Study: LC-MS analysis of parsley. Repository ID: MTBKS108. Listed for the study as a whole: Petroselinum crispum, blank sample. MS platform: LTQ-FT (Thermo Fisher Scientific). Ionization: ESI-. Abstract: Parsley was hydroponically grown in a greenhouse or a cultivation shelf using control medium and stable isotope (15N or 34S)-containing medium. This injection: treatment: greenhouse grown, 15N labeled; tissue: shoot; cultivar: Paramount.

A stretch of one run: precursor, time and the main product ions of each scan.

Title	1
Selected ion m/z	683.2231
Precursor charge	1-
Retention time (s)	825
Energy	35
|mass/charge|Abundance|
|:-:|:-:|
|191.192|48|
|209.219|25|
|237.257|12|
|295.106|26|
|315.067|44|
|341.170|1000|
|384.867|11|
|403.117|24|
|408.908|13|
|432.933|11|
|453.445|11|
|464.854|14|
|472.550|15|
|474.187|33|
|484.766|34|
|491.169|93|
|503.179|32|
|585.310|25|
|622.360|35|
|653.626|10|

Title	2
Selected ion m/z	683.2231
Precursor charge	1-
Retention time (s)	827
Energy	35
|mass/charge|Abundance|
|:-:|:-:|
|209.199|219|
|267.179|23|
|268.283|11|
|341.153|1000|
|353.382|32|
|370.913|43|
|421.167|33|
|439.078|47|
|453.224|15|
|465.357|40|
|473.077|32|
|490.953|97|
|501.209|19|
|503.346|49|
|547.059|13|
|567.041|15|
|577.407|14|
|584.866|28|
|622.951|24|
|631.750|28|
|634.195|22|
|637.633|37|

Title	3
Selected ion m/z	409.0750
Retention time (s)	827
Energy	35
|mass/charge|Abundance|
|:-:|:-:|
|153.001|10|
|178.999|1000|
|191.033|327|
|238.855|13|
|275.171|29|
|276.254|24|
|277.263|15|
|304.323|11|
|317.057|12|
|359.919|11|
|390.058|12|
|391.258|86|

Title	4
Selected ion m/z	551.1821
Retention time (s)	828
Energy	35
|mass/charge|Abundance|
|:-:|:-:|
|191.031|20|
|209.130|1000|
|445.169|17|
|504.006|18|

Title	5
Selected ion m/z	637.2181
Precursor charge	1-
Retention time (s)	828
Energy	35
|mass/charge|Abundance|
|:-:|:-:|
|191.111|1000|
|193.215|12|
|293.851|13|
|295.032|65|
|339.228|10|
|397.182|19|
|407.211|60|
|414.817|13|
|445.152|139|
|447.235|13|
|486.991|16|
|503.151|37|
|517.229|118|
|535.499|20|
|547.270|84|
|619.066|44|

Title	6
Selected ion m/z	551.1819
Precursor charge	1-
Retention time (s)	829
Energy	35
|mass/charge|Abundance|
|:-:|:-:|
|209.012|1000|

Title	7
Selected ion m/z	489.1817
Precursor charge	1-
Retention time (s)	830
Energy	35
|mass/charge|Abundance|
|:-:|:-:|
|147.176|19|
|191.091|1000|
|259.058|13|
|353.044|42|

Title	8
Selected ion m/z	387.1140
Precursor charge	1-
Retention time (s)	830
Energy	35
|mass/charge|Abundance|
|:-:|:-:|
|137.022|264|
|267.049|128|
|273.130|406|
|315.170|85|
|333.190|111|
|341.141|1000|
|343.094|94|

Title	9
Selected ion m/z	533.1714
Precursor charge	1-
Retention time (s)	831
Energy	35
|mass/charge|Abundance|
|:-:|:-:|
|190.954|1000|

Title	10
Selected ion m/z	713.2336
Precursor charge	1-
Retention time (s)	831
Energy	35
|mass/charge|Abundance|
|:-:|:-:|
|208.968|1000|
|503.183|593|

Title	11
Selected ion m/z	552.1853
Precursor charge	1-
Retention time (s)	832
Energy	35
|mass/charge|Abundance|
|:-:|:-:|
|209.052|1000|

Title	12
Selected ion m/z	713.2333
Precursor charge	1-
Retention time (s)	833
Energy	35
|mass/charge|Abundance|
|:-:|:-:|
|209.065|1000|
|503.180|557|

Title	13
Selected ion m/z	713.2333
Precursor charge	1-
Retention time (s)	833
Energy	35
|mass/charge|Abundance|
|:-:|:-:|
|209.007|1000|
|210.101|405|
|424.281|81|
|466.083|92|
|503.294|159|
|504.265|842|
|671.417|109|
|684.514|28|

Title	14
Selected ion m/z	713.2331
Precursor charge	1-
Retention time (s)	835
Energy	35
|mass/charge|Abundance|
|:-:|:-:|
|209.144|1000|
|503.199|574|

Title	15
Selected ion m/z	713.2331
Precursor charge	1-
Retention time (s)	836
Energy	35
|mass/charge|Abundance|
|:-:|:-:|
|208.984|1000|
|210.169|447|
|211.160|195|
|413.155|17|
|467.183|45|
|503.051|235|
|504.172|235|
|505.260|528|
|613.190|11|
|670.879|13|
|671.513|33|
|697.200|45|

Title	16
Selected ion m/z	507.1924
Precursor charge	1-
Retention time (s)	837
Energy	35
|mass/charge|Abundance|
|:-:|:-:|
|209.175|1000|
|225.777|72|
|241.020|22|
|303.317|28|
|327.191|97|
|332.913|64|
|371.190|100|
|416.943|28|
|489.480|25|

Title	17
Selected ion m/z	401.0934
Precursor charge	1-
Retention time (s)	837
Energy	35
|mass/charge|Abundance|
|:-:|:-:|
|141.073|395|
|209.138|398|
|213.067|492|
|269.312|933|
|281.345|272|
|286.948|461|
|313.128|1000|
|319.967|334|
|373.283|492|

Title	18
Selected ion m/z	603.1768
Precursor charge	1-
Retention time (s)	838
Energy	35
|mass/charge|Abundance|
|:-:|:-:|
|249.009|10|
|289.144|15|
|317.177|17|
|321.074|21|
|329.233|14|
|339.245|20|
|361.195|25|
|377.164|20|
|379.211|20|
|393.161|23|
|411.147|107|
|439.250|31|
|471.251|358|
|493.226|43|
|505.280|12|
|511.229|41|
|525.222|222|
|543.177|1000|
|571.146|60|

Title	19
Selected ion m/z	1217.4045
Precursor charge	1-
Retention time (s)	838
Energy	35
|mass/charge|Abundance|
|:-:|:-:|
|749.113|121|
|851.199|51|
|893.385|201|
|1083.354|148|
|1127.423|1000|
|1173.028|147|
|1183.402|70|
|1199.588|190|

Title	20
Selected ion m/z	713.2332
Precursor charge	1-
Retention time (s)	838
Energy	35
|mass/charge|Abundance|
|:-:|:-:|
|209.076|478|
|505.356|309|
|524.881|604|
|670.669|1000|
|671.297|753|
|685.167|200|

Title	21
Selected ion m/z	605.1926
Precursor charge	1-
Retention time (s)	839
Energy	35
|mass/charge|Abundance|
|:-:|:-:|
|173.052|15|
|205.209|12|
|215.023|28|
|245.002|12|
|247.132|24|
|263.022|23|
|265.160|152|
|283.089|112|
|317.152|63|
|329.175|27|
|337.237|12|
|349.178|24|
|359.108|19|
|361.232|13|
|377.078|29|
|397.186|86|
|415.148|151|
|472.216|22|
|485.286|10|
|511.299|41|
|529.191|24|
|544.172|52|
|545.297|41|
|555.325|21|
|573.214|1000|
|587.121|59|

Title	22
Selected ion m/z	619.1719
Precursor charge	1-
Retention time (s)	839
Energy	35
|mass/charge|Abundance|
|:-:|:-:|
|249.059|10|
|311.278|12|
|317.192|23|
|321.133|33|
|339.185|12|
|351.115|12|
|361.231|18|
|393.267|37|
|411.204|73|
|429.185|1000|
|453.160|63|
|471.170|369|
|493.235|18|
|499.218|14|
|507.191|29|
|525.152|78|
|543.263|635|
|569.108|50|
|575.313|38|
|587.194|934|
|601.264|281|

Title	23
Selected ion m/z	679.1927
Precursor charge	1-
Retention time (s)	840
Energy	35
|mass/charge|Abundance|
|:-:|:-:|
|406.050|311|
|545.019|1000|
|661.138|197|

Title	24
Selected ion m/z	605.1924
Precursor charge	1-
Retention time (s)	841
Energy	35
|mass/charge|Abundance|
|:-:|:-:|
|173.133|17|
|205.141|13|
|214.989|32|
|221.073|18|
|247.239|14|
|263.146|18|
|265.158|165|
|283.170|130|
|317.128|76|
|329.160|43|
|337.255|14|
|349.165|23|
|359.089|19|
|377.120|16|
|397.230|70|
|415.193|172|
|472.165|27|
|485.109|17|
|511.312|36|
|526.233|21|
|529.208|39|
|543.132|14|
|544.150|32|
|545.121|25|
|573.179|1000|
|587.278|48|

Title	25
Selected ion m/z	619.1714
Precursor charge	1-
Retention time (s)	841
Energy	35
|mass/charge|Abundance|
|:-:|:-:|
|248.970|11|
|275.073|16|
|309.235|30|
|311.112|14|
|317.199|29|
|321.135|13|
|351.242|13|
|361.126|14|
|393.229|24|
|411.173|78|
|421.277|10|
|429.188|932|
|453.194|57|
|471.211|354|
|493.218|23|
|499.038|10|
|507.341|12|
|525.146|102|
|543.184|579|
|569.169|52|
|575.325|60|
|587.244|1000|
|601.156|286|

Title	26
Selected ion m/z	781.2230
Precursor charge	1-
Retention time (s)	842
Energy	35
|mass/charge|Abundance|
|:-:|:-:|
|350.184|157|
|351.060|671|
|439.155|77|
|471.035|167|
|548.948|204|
|591.336|338|
|601.071|627|
|605.118|344|
|607.509|188|
|649.439|254|
|651.536|157|
|721.219|97|
|737.485|690|
|747.204|173|
|749.135|1000|
|763.035|384|

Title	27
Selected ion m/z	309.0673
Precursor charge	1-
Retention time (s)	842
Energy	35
|mass/charge|Abundance|
|:-:|:-:|
|129.011|96|
|133.047|30|
|144.985|103|
|147.059|14|
|161.037|127|
|173.109|15|
|178.977|91|
|181.019|87|
|187.070|13|
|199.187|14|
|213.144|47|
|214.986|17|
|233.115|15|
|245.192|18|
|256.076|69|
|257.172|950|
|274.309|108|
|275.087|1000|
|290.212|77|
|291.186|647|

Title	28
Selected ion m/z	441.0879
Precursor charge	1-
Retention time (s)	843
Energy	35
|mass/charge|Abundance|
|:-:|:-:|
|174.924|364|
|193.059|257|
|221.121|21|
|228.949|15|
|235.049|11|
|257.041|13|
|264.240|28|
|264.927|47|
|279.294|19|
|319.065|37|
|321.182|33|
|337.145|36|
|354.904|17|
|379.191|980|
|397.120|1000|
|422.913|27|
|423.515|15|

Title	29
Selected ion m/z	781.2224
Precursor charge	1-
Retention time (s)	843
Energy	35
|mass/charge|Abundance|
|:-:|:-:|
|350.906|352|
|603.664|140|
|615.570|661|
|618.239|498|
|619.219|362|
|631.408|1000|
|633.063|144|
|651.163|257|
|673.371|141|
|703.288|326|
|749.164|996|

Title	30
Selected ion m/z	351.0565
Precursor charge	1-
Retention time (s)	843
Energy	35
|mass/charge|Abundance|
|:-:|:-:|
|133.076|21|
|138.968|25|
|151.013|84|
|211.085|1000|
|242.783|16|
|256.003|16|
|261.108|31|
|263.110|21|
|305.202|24|
|307.204|24|
|333.153|35|

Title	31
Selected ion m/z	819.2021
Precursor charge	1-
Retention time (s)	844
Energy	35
|mass/charge|Abundance|
|:-:|:-:|
|325.076|56|
|341.212|51|
|347.196|67|
|399.100|26|
|429.014|47|
|430.987|26|
|441.405|44|
|455.209|44|
|475.183|123|
|545.191|49|
|604.139|29|
|605.256|1000|
|606.181|89|
|643.109|214|
|651.208|38|
|655.095|50|
|679.467|55|
|687.228|44|
|703.402|20|
|729.458|54|
|731.225|278|
|755.457|26|
|775.217|489|
|801.409|139|

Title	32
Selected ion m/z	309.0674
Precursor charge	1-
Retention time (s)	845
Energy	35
|mass/charge|Abundance|
|:-:|:-:|
|129.031|91|
|133.054|22|
|145.093|112|
|146.935|18|
|160.923|121|
|173.170|15|
|179.013|106|
|181.100|97|
|199.122|17|
|213.164|60|
|215.029|21|
|233.160|12|
|239.117|11|
|245.182|13|
|256.203|75|
|257.102|914|
|274.279|142|
|275.037|1000|
|290.264|91|
|291.060|596|

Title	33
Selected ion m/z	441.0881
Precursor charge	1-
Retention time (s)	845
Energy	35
|mass/charge|Abundance|
|:-:|:-:|
|130.920|12|
|175.028|217|
|193.117|213|
|220.889|25|
|264.908|38|
|277.041|34|
|309.367|21|
|321.076|10|
|337.120|30|
|351.251|19|
|354.986|13|
|379.174|840|
|397.115|1000|
|410.925|21|
|423.143|38|

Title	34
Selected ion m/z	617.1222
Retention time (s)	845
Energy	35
|mass/charge|Abundance|
|:-:|:-:|
|181.214|32|
|212.976|12|
|257.082|130|
|275.133|366|
|291.117|49|
|307.111|162|
|309.083|1000|
|341.194|272|
|487.083|226|
|573.181|18|
|599.083|161|

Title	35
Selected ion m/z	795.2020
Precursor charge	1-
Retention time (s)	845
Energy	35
|mass/charge|Abundance|
|:-:|:-:|
|291.359|212|
|303.076|572|
|309.016|372|
|321.125|331|
|337.221|321|
|362.889|390|
|367.280|393|
|427.119|534|
|443.044|230|
|459.141|194|
|473.300|605|
|484.907|277|
|513.014|249|
|543.406|997|
|585.131|356|
|605.076|1000|
|661.412|781|
|664.896|479|
|667.456|277|
|671.119|259|
|672.994|356|
|687.334|503|
|688.738|319|
|703.550|284|
|709.187|266|
|730.933|321|
|735.370|872|
|777.468|950|

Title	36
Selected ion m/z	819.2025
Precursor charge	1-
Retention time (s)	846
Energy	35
|mass/charge|Abundance|
|:-:|:-:|
|255.164|23|
|306.972|26|
|328.900|17|
|346.946|46|
|351.335|15|
|352.133|17|
|389.266|14|
|419.169|25|
|471.346|17|
|477.116|36|
|495.291|26|
|511.182|23|
|542.033|28|
|544.488|19|
|555.305|20|
|581.427|20|
|603.311|61|
|605.172|1000|
|629.341|29|
|643.013|184|
|647.545|28|
|689.603|47|
|702.048|39|
|721.273|30|
|729.357|17|
|731.321|16|
|774.825|22|
|788.336|25|

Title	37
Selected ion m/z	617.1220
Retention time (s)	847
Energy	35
|mass/charge|Abundance|
|:-:|:-:|
|181.044|17|
|185.116|11|
|213.158|25|
|257.104|135|
|275.047|451|
|289.176|17|
|291.067|63|
|307.098|149|
|309.031|1000|
|310.166|17|
|322.925|10|
|341.040|436|
|469.188|16|
|486.388|59|
|487.189|287|
|585.400|15|
|599.076|184|

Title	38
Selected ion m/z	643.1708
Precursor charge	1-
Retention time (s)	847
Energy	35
|mass/charge|Abundance|
|:-:|:-:|
|301.140|12|
|303.038|94|
|321.123|87|
|333.140|15|
|437.178|25|
|479.143|232|
|495.228|12|
|497.203|102|
|539.097|348|
|625.107|1000|

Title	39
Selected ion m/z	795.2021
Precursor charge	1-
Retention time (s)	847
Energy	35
|mass/charge|Abundance|
|:-:|:-:|
|302.935|132|
|321.094|118|
|336.904|193|
|348.976|140|
|441.056|98|
|442.183|218|
|503.007|72|
|529.313|236|
|541.202|86|
|545.109|72|
|559.303|146|
|571.327|99|
|573.406|219|
|605.210|150|
|615.040|251|
|617.173|153|
|633.285|79|
|643.445|131|
|651.277|72|
|657.000|161|
|661.347|93|
|675.539|92|
|697.162|393|
|705.318|359|
|750.405|282|
|751.365|203|
|776.786|438|
|777.392|1000|

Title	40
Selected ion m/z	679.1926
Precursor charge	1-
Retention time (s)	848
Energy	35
|mass/charge|Abundance|
|:-:|:-:|
|219.006|34|
|233.163|27|
|250.291|21|
|295.310|39|
|307.262|29|
|317.244|15|
|335.269|82|
|337.130|107|
|346.881|64|
|353.117|14|
|417.336|147|
|458.987|35|
|469.658|62|
|470.888|52|
|487.971|49|
|499.238|23|
|503.105|198|
|512.487|46|
|545.083|1000|
|581.376|35|
|589.401|29|
|593.432|30|
|616.426|29|
|634.671|78|
|645.194|31|
|648.150|21|
|660.321|24|
|661.087|21|

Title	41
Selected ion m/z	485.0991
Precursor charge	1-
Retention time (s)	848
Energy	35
|mass/charge|Abundance|
|:-:|:-:|
|149.022|25|
|173.999|39|
|175.130|37|
|181.024|28|
|218.992|191|
|251.136|23|
|275.307|67|
|302.771|64|
|305.126|44|
|309.016|675|
|311.333|37|
|321.940|67|
|335.186|36|
|341.098|330|
|347.140|125|
|349.160|23|
|351.227|1000|
|361.352|35|
|369.003|33|
|371.145|114|
|379.061|51|
|383.164|96|
|397.172|108|
|422.837|33|
|441.338|105|
|453.005|70|
|465.310|56|
|467.099|208|

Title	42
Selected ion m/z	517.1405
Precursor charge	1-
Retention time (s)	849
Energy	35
|mass/charge|Abundance|
|:-:|:-:|
|174.965|1000|
|249.217|31|
|251.175|49|
|327.401|126|
|341.139|194|
|411.268|71|
|419.293|107|
|427.206|54|
|429.043|969|
|430.260|109|
|439.262|40|
|473.182|143|
|499.229|241|

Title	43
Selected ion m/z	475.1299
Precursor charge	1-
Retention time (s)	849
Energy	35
|mass/charge|Abundance|
|:-:|:-:|
|157.017|103|
|165.132|123|
|190.893|171|
|207.061|58|
|221.110|130|
|223.153|95|
|247.134|74|
|280.179|136|
|281.235|109|
|295.288|87|
|298.908|62|
|302.852|153|
|309.365|62|
|312.832|70|
|317.144|59|
|325.115|54|
|337.136|465|
|345.057|75|
|347.195|467|
|367.032|245|
|379.314|105|
|385.210|883|
|396.158|125|
|401.247|134|
|415.142|87|
|429.242|288|
|443.190|77|
|457.145|1000|

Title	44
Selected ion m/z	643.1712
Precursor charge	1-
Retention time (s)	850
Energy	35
|mass/charge|Abundance|
|:-:|:-:|
|301.083|31|
|303.096|85|
|321.099|76|
|347.069|33|
|437.105|16|
|479.115|208|
|497.237|121|
|539.193|319|
|563.198|10|
|625.097|1000|

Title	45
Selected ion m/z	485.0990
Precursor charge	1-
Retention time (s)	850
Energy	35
|mass/charge|Abundance|
|:-:|:-:|
|192.938|92|
|201.186|331|
|208.856|102|
|213.077|267|
|262.189|206|
|275.028|536|
|309.251|470|
|325.089|760|
|349.062|302|
|351.222|887|
|355.123|318|
|387.117|133|
|397.160|966|
|422.971|112|
|425.043|112|
|441.258|453|
|443.507|123|
|451.231|133|
|467.128|1000|

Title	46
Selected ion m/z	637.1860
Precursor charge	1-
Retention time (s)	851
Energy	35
|mass/charge|Abundance|
|:-:|:-:|
|295.173|1000|
|309.041|22|
|337.251|13|
|369.384|11|
|389.104|28|
|461.022|21|
|502.931|12|
|539.207|15|
|575.606|11|
|590.987|21|
|604.507|10|
|619.247|23|

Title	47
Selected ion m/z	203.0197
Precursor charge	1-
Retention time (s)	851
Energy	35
|mass/charge|Abundance|
|:-:|:-:|
|68.910|379|
|71.005|35|
|72.894|93|
|74.922|13|
|78.983|47|
|84.987|29|
|86.868|126|
|95.037|12|
|96.942|1000|
|98.987|28|
|110.950|25|
|112.938|48|
|115.008|349|
|117.015|41|
|122.990|34|
|129.056|82|
|130.960|13|
|140.991|806|
|158.979|126|
|185.022|183|

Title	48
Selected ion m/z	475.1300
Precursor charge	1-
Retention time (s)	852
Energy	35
|mass/charge|Abundance|
|:-:|:-:|
|164.878|22|
|233.006|47|
|253.230|26|
|275.341|22|
|279.092|64|
|280.192|82|
|281.042|87|
|285.184|41|
|294.939|48|
|297.228|35|
|299.101|93|
|316.965|57|
|317.866|41|
|337.299|127|
|339.144|39|
|347.163|173|
|353.370|35|
|355.142|139|
|357.174|78|
|359.020|122|
|385.030|258|
|395.388|26|
|415.416|139|
|426.300|28|
|429.369|18|
|457.103|1000|
|457.712|96|

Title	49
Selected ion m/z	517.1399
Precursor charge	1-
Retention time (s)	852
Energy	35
|mass/charge|Abundance|
|:-:|:-:|
|174.926|205|
|203.044|44|
|240.970|60|
|248.976|56|
|269.052|92|
|273.130|124|
|275.111|88|
|294.082|76|
|348.969|41|
|355.230|93|
|357.277|194|
|367.356|68|
|417.430|120|
|419.224|64|
|427.153|81|
|429.178|1000|
|454.918|28|
|472.979|134|
|480.914|32|
|499.001|92|

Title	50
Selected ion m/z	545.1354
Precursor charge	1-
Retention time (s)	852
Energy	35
|mass/charge|Abundance|
|:-:|:-:|
|191.214|16|
|193.180|18|
|203.098|1000|
|272.875|79|
|291.007|41|
|332.002|70|
|333.134|508|
|337.148|80|
|338.805|27|
|351.207|294|
|369.113|74|
|411.096|29|
|413.055|408|
|423.299|20|
|429.214|16|
|430.250|62|
|431.011|620|
|438.095|19|
|447.016|29|
|457.105|20|
|467.332|20|
|483.060|16|
|485.030|43|
|501.257|45|
|503.365|21|
|511.062|16|
|525.877|47|
|527.152|96|

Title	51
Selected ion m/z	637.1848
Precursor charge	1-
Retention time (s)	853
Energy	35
|mass/charge|Abundance|
|:-:|:-:|
|295.164|1000|
|313.073|59|
|323.236|11|
|388.928|16|
|427.055|13|
|503.363|13|
|539.210|12|
|619.042|18|
